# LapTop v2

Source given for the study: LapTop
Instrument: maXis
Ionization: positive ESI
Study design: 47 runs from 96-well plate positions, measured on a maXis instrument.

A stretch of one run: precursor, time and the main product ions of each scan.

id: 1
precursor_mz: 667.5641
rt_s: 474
665.6625 <26> 665.6373 <33> 664.6251 <24> 647.9615 <11>
623.3608 <10> 622.5676 <22> 601.5485 <13> 600.5828 <61>
599.6414 <10> 599.5794 <100> 417.3381 <12> 243.1949 <10>
227.0060 <15> 171.1472 <11>

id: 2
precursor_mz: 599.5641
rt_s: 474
597.5936 <100> 359.3393 <81> 357.3742 <48> 357.3028 <43>
355.3582 <50> 347.2773 <47> 345.2965 <53> 340.3780 <50>
333.2866 <62> 332.9705 <59> 326.3134 <48> 251.0477 <48>
107.1181 <44> 105.8560 <52>

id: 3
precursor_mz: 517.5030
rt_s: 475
515.5161 <3> 263.2272 <4> 263.1991 <3> 262.2125 <21>
261.2141 <100> 235.1955 <4> 233.1753 <14> 191.9874 <3>
163.1571 <4> 145.1428 <3> 140.8158 <3> 136.1518 <3>
119.1155 <5> 105.0938 <4>

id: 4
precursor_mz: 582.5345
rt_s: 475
580.5568 <27> 579.5779 <65> 579.5366 <39> 546.5173 <29>
526.7913 <20> 523.2507 <19> 517.5156 <100> 516.5019 <19>
515.5154 <31> 436.0174 <19> 242.9853 <21> 233.1731 <55>
197.2055 <19> 133.1404 <20>

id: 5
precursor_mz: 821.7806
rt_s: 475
819.7900 <99> 819.7673 <92> 819.7487 <100> 818.7897 <41>
817.7383 <57> 782.8584 <40> 630.0050 <44> 563.4670 <42>
395.4055 <43> 339.2799 <39> 321.2511 <38> 247.1132 <38>
243.1930 <38> 242.9946 <39>

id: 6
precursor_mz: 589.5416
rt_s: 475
587.6002 <24> 587.5572 <14> 571.5510 <15> 362.8177 <15>
335.2688 <21> 334.2535 <31> 333.2524 <100> 331.2857 <19>
331.2734 <16> 331.2428 <26> 315.2449 <13> 307.2640 <13>
303.2294 <15> 68.0945 <13>

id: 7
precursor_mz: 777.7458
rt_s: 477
777.7574 <100> 775.7186 <12> 774.7148 <4> 773.7158 <6>
521.4955 <3> 519.4156 <3> 475.4163 <2> 449.3909 <3>
418.3170 <3> 321.2743 <3> 243.2696 <2> 175.1515 <3>
171.1557 <5> 155.1029 <3>

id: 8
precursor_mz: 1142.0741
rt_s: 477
1142.0875 <100> 1136.8951 <3> 1054.7002 <2> 623.5770 <3>
587.5340 <3> 582.5555 <3> 549.4456 <2> 535.5180 <2>
485.4436 <2> 363.0155 <3> 334.2527 <2> 227.0076 <6>
158.9989 <5> 124.9656 <2>

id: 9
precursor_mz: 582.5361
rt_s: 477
582.9550 <1> 582.6959 <1> 582.5608 <100> 582.4898 <1>
582.0551 <2> 581.6287 <1> 581.5464 <2>

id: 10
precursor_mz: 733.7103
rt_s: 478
731.7255 <100> 731.6575 <61> 700.5856 <49> 475.4198 <53>
447.3882 <48> 419.3506 <67> 401.3396 <45> 339.3135 <47>
337.2021 <56> 329.3577 <46> 319.2856 <44> 293.2158 <44>
285.0698 <41> 206.1403 <47>

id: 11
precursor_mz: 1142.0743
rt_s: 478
1140.1201 <100> 935.5319 <37> 645.6766 <36> 567.0676 <43>
543.4833 <41> 533.5566 <38> 519.5383 <41> 491.3515 <37>
407.3951 <39> 397.3017 <42> 333.2634 <35> 265.2083 <35>
227.0173 <58> 149.1619 <35>

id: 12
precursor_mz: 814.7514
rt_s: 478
812.7971 <82> 811.7941 <100> 811.7535 <34> 747.1452 <34>
675.6610 <33> 473.4861 <39> 456.4764 <33> 433.2079 <32>
347.3390 <43> 335.2850 <38> 246.0358 <32> 173.2092 <34>
161.1617 <35> 151.1211 <34>

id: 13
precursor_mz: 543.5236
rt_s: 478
541.5536 <12> 541.4823 <14> 430.4597 <10> 411.4027 <8>
323.2758 <8> 290.2675 <8> 289.2495 <8> 262.2239 <14>
261.2159 <100> 249.1682 <9> 228.8595 <10> 227.1958 <9>
201.0074 <8> 181.1661 <9>

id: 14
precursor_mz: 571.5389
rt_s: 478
569.5583 <53> 568.5537 <25> 561.5531 <22> 550.8564 <24>
545.5077 <23> 503.5199 <20> 429.4089 <32> 317.2565 <100>
316.2505 <26> 315.2383 <57> 313.2211 <34> 243.1992 <26>
231.2559 <22> 173.2045 <47>

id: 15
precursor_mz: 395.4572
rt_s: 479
185.1762 <44> 159.1553 <97> 157.1378 <43> 147.1576 <36>
145.1361 <100> 131.1180 <28> 129.0977 <36> 120.1225 <26>
117.0992 <48> 115.0820 <40> 109.1296 <27> 107.1113 <27>
105.0965 <47> 91.0740 <36>

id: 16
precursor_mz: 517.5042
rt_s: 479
515.5020 <5> 463.1652 <3> 397.2146 <3> 291.1559 <3>
275.2316 <4> 263.2188 <5> 262.2119 <17> 261.2107 <100>
235.1876 <5> 234.1827 <2> 213.1727 <3> 191.2257 <2>
131.1252 <2> 95.0698 <2>

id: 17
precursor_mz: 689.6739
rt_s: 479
687.6994 <100> 687.6523 <77> 687.6160 <64> 686.5392 <38>
484.7284 <38> 433.3594 <43> 433.3255 <57> 431.3350 <42>
408.3468 <38> 399.3657 <38> 336.3159 <47> 251.1913 <39>
113.0934 <37> 87.9747 <37>

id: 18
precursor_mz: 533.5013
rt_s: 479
531.5035 <100> 458.2905 <72> 429.6869 <68> 375.3833 <72>
347.3866 <77> 313.2746 <77> 275.2297 <70> 249.1738 <90>
231.2673 <69> 223.1917 <76> 190.1629 <69> 175.1631 <79>
159.0067 <80> 147.1494 <83>

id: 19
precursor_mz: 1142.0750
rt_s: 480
1140.0771 <100> 635.6045 <31> 633.5905 <31> 617.5916 <31>
597.5146 <27> 567.0347 <32> 533.5045 <29> 443.4177 <32>
431.0211 <30> 378.2632 <26> 373.4247 <28> 294.2794 <26>
227.0090 <33> 99.0686 <28>

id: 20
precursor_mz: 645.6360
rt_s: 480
643.5855 <100> 642.6118 <20> 605.5068 <17> 387.3221 <16>
361.2655 <27> 347.2757 <28> 333.2513 <19> 333.2243 <17>
320.2005 <16> 226.9895 <16> 223.1648 <21> 209.1131 <17>
121.0894 <17> 111.8794 <18>

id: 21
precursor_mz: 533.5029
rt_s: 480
531.9617 <61> 531.4827 <78> 531.4524 <100> 530.5682 <59>
524.6166 <61> 493.4781 <65> 485.4466 <59> 416.4551 <66>
319.2508 <60> 277.1871 <91> 275.1720 <68> 267.1797 <71>
249.2430 <73> 179.1000 <63>

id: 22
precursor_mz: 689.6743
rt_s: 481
688.0986 <31> 687.6210 <93> 687.5809 <100> 686.5984 <66>
628.0517 <32> 590.5726 <31> 433.3197 <43> 431.3403 <36>
389.3050 <35> 361.2924 <53> 351.3440 <34> 267.1672 <50>
233.1243 <36> 217.1223 <37>

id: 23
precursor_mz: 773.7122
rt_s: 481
771.6509 <100> 770.6525 <42> 533.4811 <76> 533.4522 <43>
519.3883 <48> 517.3644 <40> 516.3566 <46> 515.3505 <43>
499.3932 <38> 403.3026 <50> 266.0107 <50> 261.1955 <49>
261.1537 <55> 226.9890 <74>

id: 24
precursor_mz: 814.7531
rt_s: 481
811.7200 <98> 811.6808 <100> 810.7080 <70> 790.3436 <59>
510.0123 <55> 507.4064 <52> 481.4352 <57> 444.3795 <60>
395.4301 <51> 381.2914 <67> 333.2188 <52> 313.3450 <59>
227.2412 <52> 226.9965 <51>

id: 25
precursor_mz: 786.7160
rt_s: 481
784.6663 <100> 783.6900 <65> 783.6379 <83> 717.6219 <55>
700.6066 <63> 505.4284 <61> 503.3894 <65> 491.4967 <55>
447.3920 <56> 405.4100 <54> 365.1999 <66> 260.2817 <51>
226.9936 <73> 158.9874 <55>

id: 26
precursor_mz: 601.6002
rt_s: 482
600.0337 <17> 599.5564 <86> 533.4865 <32> 347.2395 <19>
346.2711 <47> 345.2685 <100> 333.2383 <17> 326.3820 <17>
301.2796 <32> 247.2276 <17> 239.8326 <16> 216.1700 <16>
198.0166 <17> 60.9275 <18>

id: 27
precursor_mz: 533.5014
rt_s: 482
531.7804 <62> 531.5188 <66> 531.4801 <67> 531.3704 <55>
434.5023 <56> 351.4218 <54> 275.1673 <70> 249.1548 <100>
223.1829 <52> 181.1567 <54> 125.1215 <54> 121.0853 <60>
111.0972 <49> 111.0239 <60>

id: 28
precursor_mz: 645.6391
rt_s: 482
643.6622 <43> 643.5852 <100> 642.6201 <41> 554.9874 <26>
403.3122 <29> 402.1490 <26> 401.3092 <26> 393.3428 <26>
391.3120 <32> 363.2803 <28> 361.2615 <37> 317.2287 <35>
207.1469 <29> 141.1115 <27>

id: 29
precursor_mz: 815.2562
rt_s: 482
813.7291 <100> 813.6576 <57> 813.2685 <45> 812.7374 <84>
812.6952 <49> 811.8910 <42> 811.7822 <86> 787.1882 <54>
770.2203 <39> 533.4788 <51> 497.4798 <63> 417.2913 <47>
227.1710 <41> 226.9919 <53>

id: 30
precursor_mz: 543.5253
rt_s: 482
541.4448 <14> 539.9957 <14> 506.1531 <14> 488.4375 <15>
477.4479 <14> 282.3303 <14> 262.1980 <13> 261.1962 <100>
259.9987 <14> 244.0020 <13> 177.1588 <13> 157.1198 <17>
128.9248 <12> 95.0623 <12>
